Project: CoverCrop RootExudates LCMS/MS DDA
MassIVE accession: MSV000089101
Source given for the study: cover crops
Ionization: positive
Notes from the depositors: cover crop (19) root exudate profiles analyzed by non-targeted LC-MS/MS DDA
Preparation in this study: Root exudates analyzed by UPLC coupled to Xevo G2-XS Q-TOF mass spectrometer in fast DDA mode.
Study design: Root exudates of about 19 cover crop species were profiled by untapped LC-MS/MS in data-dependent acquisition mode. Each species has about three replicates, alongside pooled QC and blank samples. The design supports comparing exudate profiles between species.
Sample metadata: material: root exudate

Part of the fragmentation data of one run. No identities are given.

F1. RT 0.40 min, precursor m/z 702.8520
158.959:99 226.954:999 226.969:201 294.943:136 362.927:824 430.913:593 431.920:54

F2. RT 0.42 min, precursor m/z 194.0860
96.052:71 107.050:999 108.055:117 108.062:68 113.076:71 117.068:62 119.067:64 135.041:461 135.051:155 139.957:145

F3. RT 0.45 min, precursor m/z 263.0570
102.056:174 114.051:52 130.046:623 130.054:999 135.995:53 141.069:55 180.921:53 186.910:50 226.921:78 227.924:48

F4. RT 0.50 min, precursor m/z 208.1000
84.960:999 90.979:61 105.075:109 107.047:234 107.054:302 120.953:68 121.077:97 149.061:205 150.072:71 151.042:76

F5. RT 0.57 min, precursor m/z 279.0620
173.052:64 201.045:999 201.056:260 202.053:86

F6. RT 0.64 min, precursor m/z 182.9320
56.942:100 97.965:191 97.973:999 100.935:212 100.939:81

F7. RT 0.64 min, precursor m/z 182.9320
56.943:241 56.947:62 72.941:130 84.961:52 97.966:478 97.972:999 98.971:43 99.956:43 100.931:252 100.937:141

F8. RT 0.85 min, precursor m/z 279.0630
173.053:50 201.047:999 202.049:73

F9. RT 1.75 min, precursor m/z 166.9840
67.935:75 84.960:999 84.965:807 85.963:121 108.048:42

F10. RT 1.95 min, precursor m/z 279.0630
201.048:999 202.049:120

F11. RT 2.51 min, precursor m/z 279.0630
201.046:999 202.051:137

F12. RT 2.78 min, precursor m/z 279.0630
173.056:69 201.046:999 202.049:124

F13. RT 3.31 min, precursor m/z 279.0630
201.046:999 201.056:251 202.052:187

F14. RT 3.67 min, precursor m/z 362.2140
95.096:540 127.071:567 181.101:513 191.118:486 193.093:999 237.044:513 239.888:513 256.894:621 263.950:540 327.138:648

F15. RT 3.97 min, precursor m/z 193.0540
70.944:161 91.059:73 107.040:73 107.058:216 111.011:73 119.084:76 124.998:119 135.044:999 135.085:189 150.033:94

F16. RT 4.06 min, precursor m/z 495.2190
93.070:937 294.050:708 331.992:458 366.820:500 374.954:458 398.088:521 402.982:458 413.917:541 414.815:437 437.245:999

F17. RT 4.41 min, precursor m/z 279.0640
201.046:999 202.051:101

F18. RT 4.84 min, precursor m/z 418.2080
137.057:285 168.049:480 173.102:363 195.066:324 210.130:999 319.113:441 320.146:337 376.214:415 377.229:311 401.217:597

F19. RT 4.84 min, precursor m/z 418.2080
100.094:811 135.081:554 234.913:500 241.074:405 265.964:783 332.842:419 373.128:662 376.207:621 376.230:999 401.224:756

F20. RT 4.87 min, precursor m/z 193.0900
64.944:51 68.987:54 92.986:51 93.074:105 107.050:581 108.082:57 110.072:65 135.045:999 139.007:79 179.079:59

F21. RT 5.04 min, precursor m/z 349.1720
113.060:409 119.082:431 174.879:454 194.910:658 220.920:454 223.009:999 291.115:477 294.135:591 332.201:795 349.170:522

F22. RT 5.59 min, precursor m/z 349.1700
161.016:333 171.051:825 219.139:397 220.878:397 233.148:397 235.098:476 249.889:571 265.120:333 289.176:349 349.175:999

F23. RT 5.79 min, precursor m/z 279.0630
201.046:999 202.052:110

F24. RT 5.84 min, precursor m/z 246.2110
70.061:221 70.069:360 88.075:976 88.081:236 102.092:518 106.085:595 124.086:414 202.215:171 228.232:999 228.246:177

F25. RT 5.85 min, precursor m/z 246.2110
70.068:290 88.076:999 102.087:80 102.095:448 106.085:394 124.088:73 202.217:159 228.231:597 229.227:47

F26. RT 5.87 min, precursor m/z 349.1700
123.019:717 201.899:540 211.903:458 216.003:306 225.860:282 248.836:317 249.114:247 251.140:999 293.176:376 331.120:411

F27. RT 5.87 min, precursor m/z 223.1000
95.092:68 96.978:56 97.967:999 97.975:279 106.065:63 137.963:205 139.017:82 140.960:94 141.941:89 141.964:115

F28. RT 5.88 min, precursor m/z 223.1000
81.076:71 95.055:97 96.937:85 97.969:999 97.974:390 107.084:60 119.083:58 122.946:92 137.964:87 137.972:110

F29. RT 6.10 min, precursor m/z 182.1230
56.943:63 79.055:175 79.062:65 97.070:140 97.972:439 99.939:67 100.936:65 100.954:55 114.093:999 115.089:57

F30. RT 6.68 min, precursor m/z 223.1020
81.073:81 91.053:112 96.945:245 97.949:237 97.969:999 137.960:137 141.961:102 160.123:97 167.044:102 177.136:146

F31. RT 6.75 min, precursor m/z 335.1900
93.072:749 161.028:533 186.113:466 253.091:549 253.113:416 278.200:399 295.126:483 295.135:549 317.202:999 317.229:999

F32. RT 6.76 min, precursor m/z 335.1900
183.179:363 207.051:393 213.060:363 253.113:807 295.030:999 317.074:878 317.198:378 317.211:615 317.222:822 318.214:408

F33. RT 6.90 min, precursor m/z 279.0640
173.054:40 201.047:999 202.053:113

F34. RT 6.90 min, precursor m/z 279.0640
201.048:999 202.053:59

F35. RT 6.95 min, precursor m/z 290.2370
74.063:52 86.060:40 118.090:78 122.082:139 167.047:45 208.140:41 242.248:999 243.251:312

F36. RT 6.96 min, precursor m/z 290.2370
88.076:230 118.088:87 187.061:77 197.132:83 242.244:925 242.254:999 243.244:141 243.253:360 243.268:93 273.268:101

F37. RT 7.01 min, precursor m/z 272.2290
70.073:64 71.089:40 86.063:197 100.077:719 118.089:67 172.939:54 181.115:142 254.243:515 254.253:999 255.246:86

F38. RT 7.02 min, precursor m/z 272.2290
86.059:133 100.076:633 101.081:48 118.087:106 118.093:72 228.022:48 254.247:961 254.258:999 255.247:213 255.260:286

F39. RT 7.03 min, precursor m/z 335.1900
133.995:287 181.140:267 220.956:336 234.823:277 253.112:465 263.159:267 277.179:376 277.196:267 303.216:594 317.213:999

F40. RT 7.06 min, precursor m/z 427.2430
88.056:406 154.894:515 173.860:312 208.991:312 305.893:359 317.160:312 333.160:375 343.073:999 408.024:453 412.215:375

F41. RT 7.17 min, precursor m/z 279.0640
201.045:999 201.054:415 202.053:110

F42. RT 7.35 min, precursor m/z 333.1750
145.988:127 156.093:246 160.039:176 193.089:999 199.112:176 243.134:225 246.093:232 250.825:134 251.125:141 315.191:134

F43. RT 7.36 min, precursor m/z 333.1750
84.963:293 193.076:320 207.111:306 211.098:280 221.160:280 231.104:400 232.941:999 249.159:280 257.226:306 333.176:320

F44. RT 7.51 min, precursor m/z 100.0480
58.028:220 58.034:999 69.033:93 82.066:98 98.066:447

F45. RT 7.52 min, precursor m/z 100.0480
56.055:383 58.030:274 58.033:342 69.034:999 70.035:739 70.069:274 82.063:506 82.069:288

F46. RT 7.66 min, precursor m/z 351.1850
135.085:245 149.056:192 177.095:195 205.084:240 263.124:999 263.157:596 263.170:335 264.122:175 277.147:288 333.217:260

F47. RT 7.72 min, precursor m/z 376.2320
209.130:340 211.122:127 228.124:248 275.187:116 292.208:389 293.187:762 294.187:212 302.189:999 303.189:357 358.253:140

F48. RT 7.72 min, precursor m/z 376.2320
209.129:282 275.172:82 292.194:176 292.208:346 293.186:380 293.200:96 294.193:154 302.188:999 335.218:105 358.243:141

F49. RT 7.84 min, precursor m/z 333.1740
177.057:434 180.083:651 195.012:413 223.073:847 228.155:673 234.078:999 251.134:434

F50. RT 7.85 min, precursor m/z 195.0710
77.040:250 93.031:104 93.038:77 95.049:999 96.052:107 106.987:79 108.970:83 121.023:188 121.030:412 167.078:91

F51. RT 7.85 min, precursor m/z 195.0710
77.036:250 77.042:447 93.036:198 95.050:999 96.052:75 121.029:862 121.046:141 122.029:79 149.065:94 154.007:60

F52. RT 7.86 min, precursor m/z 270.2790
57.070:599 80.057:549 95.082:475 128.141:475 144.168:549 144.176:999 145.101:500 183.036:475 226.152:500

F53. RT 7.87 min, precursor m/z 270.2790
57.074:999 71.012:473 82.074:473 105.072:473 107.056:815 115.968:473 116.049:526 145.048:552 148.090:526 149.068:579

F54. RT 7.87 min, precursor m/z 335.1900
125.029:877 134.078:731 172.057:926 179.076:731 221.121:755 253.098:950 253.160:853 303.197:975 317.212:999 321.191:658

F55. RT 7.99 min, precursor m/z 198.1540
81.068:55 86.059:999 86.065:260 87.069:121 91.051:51 91.061:79 100.912:53 115.971:71 133.096:164 171.091:53

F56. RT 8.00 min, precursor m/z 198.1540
79.053:64 86.061:999 97.070:63 98.963:48 114.091:47 115.094:50 116.973:76 116.985:54 122.974:42

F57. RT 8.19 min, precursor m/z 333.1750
148.990:407 195.082:899 211.102:999 211.114:621 229.190:535 231.067:471 241.167:578 247.103:407 250.836:428 293.211:449

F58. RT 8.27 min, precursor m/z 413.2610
155.977:413 219.243:517 227.204:999 292.160:379 303.006:413 327.166:758 330.897:379 333.070:775 373.140:569 398.105:482

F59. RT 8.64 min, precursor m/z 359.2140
111.052:436 132.062:436 166.871:600 169.049:436 209.873:818 245.229:418 254.022:400 277.163:999 319.216:509 323.143:509

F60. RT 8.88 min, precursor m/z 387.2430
80.949:374 184.028:999 243.068:458 265.152:305 305.871:277 305.881:347 305.897:624 323.216:291 324.173:305 387.241:724

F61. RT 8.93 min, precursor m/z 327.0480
151.046:129 152.060:598 153.071:331 188.036:88 188.110:98 215.034:450 228.098:318 233.033:353 251.042:239 251.059:999

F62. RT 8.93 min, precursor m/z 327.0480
152.063:752 153.068:999 215.017:524 215.026:555 215.039:553 227.085:259 228.091:494 233.032:567 251.049:608 291.057:247

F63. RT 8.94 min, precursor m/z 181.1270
51.024:85 57.936:230 70.068:121 96.083:107 96.976:104 98.943:96 98.963:999 98.973:186 99.964:74 165.078:82

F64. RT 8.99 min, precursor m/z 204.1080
103.059:64 148.085:95 161.077:43 174.091:107 174.098:132 188.111:999 189.115:580 189.124:287 190.116:239

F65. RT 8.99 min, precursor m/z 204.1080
170.937:64 174.082:93 174.093:185 175.087:77 188.104:924 188.113:999 189.113:852 189.122:825 190.116:132 190.128:59

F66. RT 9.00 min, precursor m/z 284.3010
72.051:291 92.063:303 113.097:303 123.013:316 128.996:367 159.121:594 189.079:493 240.231:278 243.140:999 252.115:379

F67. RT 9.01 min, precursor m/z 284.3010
81.076:557 111.122:534 113.063:999 147.080:534 183.171:534 188.112:511 243.135:883 244.145:720 261.130:581 266.146:465

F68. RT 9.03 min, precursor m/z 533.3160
98.985:999 155.047:301 155.058:46 211.111:510 267.174:155

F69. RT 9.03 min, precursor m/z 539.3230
104.993:103 217.118:182 273.182:999

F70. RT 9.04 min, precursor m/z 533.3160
98.984:999 98.994:132 155.047:416 155.055:128 211.109:342 211.120:124 212.120:86 267.171:178 268.175:74

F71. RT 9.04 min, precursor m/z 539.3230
161.053:68 217.119:199 273.181:999 274.191:191 351.944:44

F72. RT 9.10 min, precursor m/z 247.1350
91.055:46 93.069:46 106.062:44 124.088:999 145.090:73 148.088:51 149.128:46 165.109:48 165.119:102 206.146:75

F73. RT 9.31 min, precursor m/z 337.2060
93.031:239 125.023:194 207.100:999 207.133:152 221.113:147 235.129:267 235.168:140 263.164:291 263.198:159 319.235:146

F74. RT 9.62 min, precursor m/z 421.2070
146.981:999 153.014:239 171.020:197 221.052:311 317.225:246 321.138:947 321.150:757 336.059:253 361.143:302 421.203:366

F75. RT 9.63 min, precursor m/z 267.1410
80.978:65 98.988:999 98.995:187 109.102:60 123.017:62 127.079:150 128.992:60 139.003:60 209.139:62 226.116:68

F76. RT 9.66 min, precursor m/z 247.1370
83.059:62 107.066:88 124.083:725 124.091:999 125.093:136 148.091:357 148.100:69 155.090:74 163.136:79 189.119:82

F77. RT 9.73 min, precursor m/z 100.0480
58.026:604 58.031:296 66.044:346 67.044:222 71.073:296 82.065:444 98.059:999

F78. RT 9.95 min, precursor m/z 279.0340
95.050:120 201.048:999 202.049:68

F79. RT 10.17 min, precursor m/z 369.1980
109.101:77 137.064:145 153.075:162 155.001:97 211.098:85 233.043:125 237.171:83 245.819:88 295.204:97 327.083:999

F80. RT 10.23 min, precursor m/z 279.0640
201.047:999 202.054:145

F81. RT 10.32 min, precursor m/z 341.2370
103.055:257 129.004:324 178.949:246 184.866:290 184.987:246 231.017:246 255.122:268 257.142:335 301.070:489 301.084:999

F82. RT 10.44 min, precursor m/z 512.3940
89.058:88 89.064:255 133.085:999 133.094:165 134.095:69 261.977:61 327.204:316 328.213:95 344.785:87 374.247:69

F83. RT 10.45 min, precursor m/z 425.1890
94.075:96 104.984:86 207.068:79 240.142:92 262.084:73 281.138:566 281.216:79 282.137:135 357.141:79 365.196:999

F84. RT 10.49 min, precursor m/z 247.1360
66.032:70 91.055:190 93.077:140 116.063:76 116.954:148 121.098:64 124.088:999 135.114:78 148.087:143 149.099:109

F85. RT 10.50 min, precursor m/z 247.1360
79.059:57 83.060:66 94.079:68 107.060:48 124.086:999 124.095:220 148.094:68 160.955:64 176.082:50 229.236:123

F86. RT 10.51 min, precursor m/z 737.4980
311.147:38 385.177:43 409.475:41 554.190:39 563.976:29 576.721:41 610.442:29 618.370:39 737.499:999

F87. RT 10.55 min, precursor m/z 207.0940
67.059:48 84.960:999 97.954:60 97.961:43 98.959:55 98.970:60 124.089:71 124.968:225 148.089:202

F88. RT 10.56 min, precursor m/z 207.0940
83.061:117 83.068:46 84.959:999 84.966:255 97.951:54 98.959:157 124.086:120 124.967:62 148.086:321 166.105:98

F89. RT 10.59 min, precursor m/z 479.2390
156.054:504 156.064:107 157.067:255 205.033:188 317.149:95 318.165:999 318.184:143 319.162:147 320.176:93 367.139:268

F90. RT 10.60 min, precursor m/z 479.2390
156.057:625 157.058:303 157.069:156 206.029:106 317.164:563 318.161:999 319.165:186 367.139:469 367.157:108 368.146:98

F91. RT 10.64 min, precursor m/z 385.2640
107.967:605 126.975:545 140.069:757 141.001:636 151.053:636 197.114:605 239.140:999 252.825:545 269.098:605 303.211:545

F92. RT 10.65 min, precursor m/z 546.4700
140.074:134 220.182:256 315.953:152 331.174:158 398.868:128 475.294:146 501.285:128 528.481:999 529.466:244 529.495:134

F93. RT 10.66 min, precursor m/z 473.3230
196.169:457 263.044:508 305.172:999 328.825:491 338.199:373 344.909:643 423.078:474 432.301:423 456.329:406 458.209:627

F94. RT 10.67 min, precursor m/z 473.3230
187.001:656 239.095:685 249.120:685 285.109:685 348.145:742 351.790:542 371.174:685 396.977:656 433.122:999

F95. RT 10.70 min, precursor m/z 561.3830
163.074:571 198.859:514 285.095:913 349.978:514 417.934:685 421.142:542 456.890:571 478.251:685 478.916:656 480.170:999

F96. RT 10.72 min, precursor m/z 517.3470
113.109:261 184.895:196 200.898:501 220.936:228 221.154:272 221.854:207 436.796:239 477.171:196 517.353:999

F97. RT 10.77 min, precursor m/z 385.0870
202.866:449 225.052:428 251.161:489 273.122:999 283.852:408 298.985:999 327.201:408 339.265:367 343.205:673 345.243:550

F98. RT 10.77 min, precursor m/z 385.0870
133.034:500 161.051:476 170.923:452 179.104:523 193.061:571 203.917:999 293.177:428 321.100:476 345.218:428 346.230:428

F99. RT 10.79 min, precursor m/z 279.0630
201.048:999 202.048:44 202.060:42

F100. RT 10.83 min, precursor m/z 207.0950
51.025:66 83.058:85 84.959:999 84.966:158 98.963:336 118.033:56 124.086:469 124.965:205 148.088:432 149.094:206

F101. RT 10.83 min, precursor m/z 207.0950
83.060:141 83.067:81 83.942:63 84.066:63 84.960:999 86.937:42 98.960:251 124.085:133 148.081:108 148.092:241

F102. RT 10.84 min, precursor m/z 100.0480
58.025:395 58.030:681 59.036:111 67.047:194 69.035:489 69.041:352 70.066:999 98.069:139

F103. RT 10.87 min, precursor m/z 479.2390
156.051:332 156.059:730 157.069:140 205.033:150 317.152:176 318.166:999 319.160:88 319.169:260 367.132:321 367.143:309

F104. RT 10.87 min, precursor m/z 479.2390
156.056:525 157.055:43 157.071:66 205.029:96 206.037:96 317.155:86 318.164:999 319.165:224 367.132:254 367.150:216

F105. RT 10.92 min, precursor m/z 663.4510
73.030:591 184.062:469 243.935:449 258.109:408 305.251:530 336.986:408 385.964:408 428.686:408 522.899:408 619.186:999

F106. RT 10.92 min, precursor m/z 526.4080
89.059:262 89.064:228 90.062:62 133.087:999 173.844:70 177.113:353 309.188:77 327.198:136 445.812:282 450.774:130

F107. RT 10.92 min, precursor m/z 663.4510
256.944:666 365.233:666 413.816:999 617.005:999

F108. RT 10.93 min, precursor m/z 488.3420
112.111:928 249.931:999 297.038:785 424.151:856

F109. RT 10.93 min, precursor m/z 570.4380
89.060:299 133.088:999 151.109:147 177.112:583 177.126:171 178.123:91 221.151:224 327.204:206 371.233:302 372.238:93

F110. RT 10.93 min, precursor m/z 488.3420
90.985:999 211.949:658 361.150:590 416.951:636

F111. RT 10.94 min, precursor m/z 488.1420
216.923:322 321.223:999 331.861:390 365.205:712

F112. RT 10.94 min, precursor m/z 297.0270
73.048:156 95.084:114 207.031:109 215.164:94 248.989:607 256.263:236 265.013:336 265.024:999 266.021:245 281.054:935

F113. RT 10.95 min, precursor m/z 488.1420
134.000:999 244.841:617 367.224:602

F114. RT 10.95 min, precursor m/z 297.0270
135.079:129 207.032:334 248.994:531 249.988:196 250.007:89 256.263:216 265.023:999 266.017:172 281.053:966 282.056:260

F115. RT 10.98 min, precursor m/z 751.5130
259.129:23 382.367:22 493.075:20 509.057:19 540.891:50 566.651:21 653.941:24 669.858:25 751.516:999

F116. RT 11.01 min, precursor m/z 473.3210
211.136:400 287.128:420 337.093:439 353.672:379 354.085:999 383.214:379 391.191:400 409.222:539

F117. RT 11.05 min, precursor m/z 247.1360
81.077:81 95.090:99 107.061:126 107.082:84 109.098:84 124.083:371 124.090:999 125.094:78 148.083:156 148.089:192

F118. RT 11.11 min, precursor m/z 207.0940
83.063:197 83.068:120 84.961:999 98.958:128 98.964:159 124.090:349 124.971:224 148.082:180 148.090:231 165.114:148
